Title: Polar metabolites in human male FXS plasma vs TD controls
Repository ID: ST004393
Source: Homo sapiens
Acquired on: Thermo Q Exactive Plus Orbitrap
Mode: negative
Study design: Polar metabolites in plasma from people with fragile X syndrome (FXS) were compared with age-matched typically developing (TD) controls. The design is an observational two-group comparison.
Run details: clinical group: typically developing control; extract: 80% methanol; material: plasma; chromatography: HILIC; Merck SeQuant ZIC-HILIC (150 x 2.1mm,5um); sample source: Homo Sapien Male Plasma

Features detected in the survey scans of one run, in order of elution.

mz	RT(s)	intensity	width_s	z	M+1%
155.035	230	1.4e5	30	-	-
176.046	230	1.3e5	32	-	-
122.071	230	1.2e5	34	-	-
126.055	230	1.1e5	156	-	-
165.066	230	9.3e4	62	-	-
121.059	230	9.2e4	10	-	-
187.073	230	8.8e4	10	-	-
190.061	230	8.8e4	26	-	-
95.060	230	8.8e4	9	-	-
84.027	230	8.7e4	22	-	-
197.082	230	8.7e4	11	-	-
218.104	230	8.5e4	9	-	-
172.051	230	8.5e4	29	-	-
123.030	230	8.1e4	10	-	-
117.045	230	7.9e4	11	-	-
146.046	230	7.6e4	6	-	-
391.112	232	1.5e5	14	1	15
100.998	232	1.2e5	10	-	-
155.070	232	1.2e5	13	-	-
122.054	232	7.7e4	14	-	-
123.901	232	7.7e4	17	-	-
139.974	232	7.4e4	6	-	-
120.065	233	4.9e5	192	-	-
257.078	233	1.2e5	21	-	-
90.026	233	7.1e4	20	-	-
378.032	233	7.0e4	17	-	-
415.198	233	8.8e4	66	-	-
155.107	235	7.9e4	24	-	-
165.018	235	7.2e4	16	-	-
291.067	235	7.0e4	10	-	-
246.992	235	2.0e5	10	1	15
136.990	236	4.0e5	14	-	-
179.034	236	2.8e5	20	-	-
277.074	236	1.2e5	17	-	-
94.992	236	8.8e4	27	-	-
150.041	236	8.6e4	13	-	-
236.105	236	8.0e4	162	-	-
93.033	237	7.0e5	201	-	-
103.039	237	6.5e5	6	-	-
111.044	237	8.3e4	76	-	-
846.587	237	7.6e4	20	-	-
131.035	239	7.4e5	7	-	-
159.029	239	3.2e5	84	-	-
107.049	239	1.0e5	26	-	-
229.144	239	9.3e4	32	-	-
241.144	239	7.0e4	50	-	-
143.068	240	2.3e5	16	-	-
226.048	240	1.0e5	21	-	-
763.561	240	7.8e4	10	-	-
158.054	242	9.6e4	13	-	-
189.041	242	8.2e4	16	-	-
186.041	242	8.2e4	24	-	-
170.081	242	8.1e4	9	-	-
149.054	242	7.8e4	7	-	-
120.065	243	4.4e5	153	-	-
122.024	243	1.9e5	314	-	-
212.057	243	1.0e5	19	-	-
222.077	243	1.0e5	28	-	-
149.993	243	7.7e4	33	-	-
84.027	243	7.6e4	7	-	-
153.018	245	3.2e5	14	-	-
311.666	245	1.2e5	20	-	-
283.055	245	1.1e5	21	-	-
172.051	245	8.5e4	9	-	-
144.019	245	7.8e4	22	-	-
188.986	246	3.5e5	16	-	-
195.067	246	7.6e4	6	-	-
162.078	248	2.1e5	23	-	-
155.035	248	1.6e5	19	-	-
185.046	248	1.3e5	27	-	-
149.035	248	1.2e5	60	-	-
172.070	248	1.1e5	33	-	-
149.071	248	9.3e4	9	-	-
218.068	248	9.1e4	36	-	-
178.073	248	8.9e4	19	-	-
141.029	248	8.7e4	13	-	-
139.003	248	8.5e4	72	-	-
197.082	248	8.3e4	16	-	-
150.041	248	7.9e4	10	-	-
154.983	248	7.9e4	24	-	-
156.066	248	7.2e4	17	-	-
82.040	249	8.1e5	30	-	-
108.019	249	6.2e5	17	-	-
99.019	249	6.2e5	19	-	-
110.035	249	5.1e5	23	-	-
173.082	249	4.1e5	24	-	-
108.055	249	3.4e5	20	-	-
158.046	249	3.0e5	20	-	-
138.030	249	2.6e5	20	-	-
97.039	249	2.5e5	23	-	-
76.003	249	2.5e5	17	-	-
132.019	249	2.2e5	36	-	-
115.014	249	1.9e5	11	-	-
142.040	249	1.7e5	27	-	-
178.061	249	1.6e5	19	-	-
135.019	249	1.5e5	47	-	-
98.035	249	1.5e5	17	-	-
97.003	249	1.4e5	13	-	-
151.061	249	1.4e5	32	-	-
79.029	249	1.3e5	16	-	-
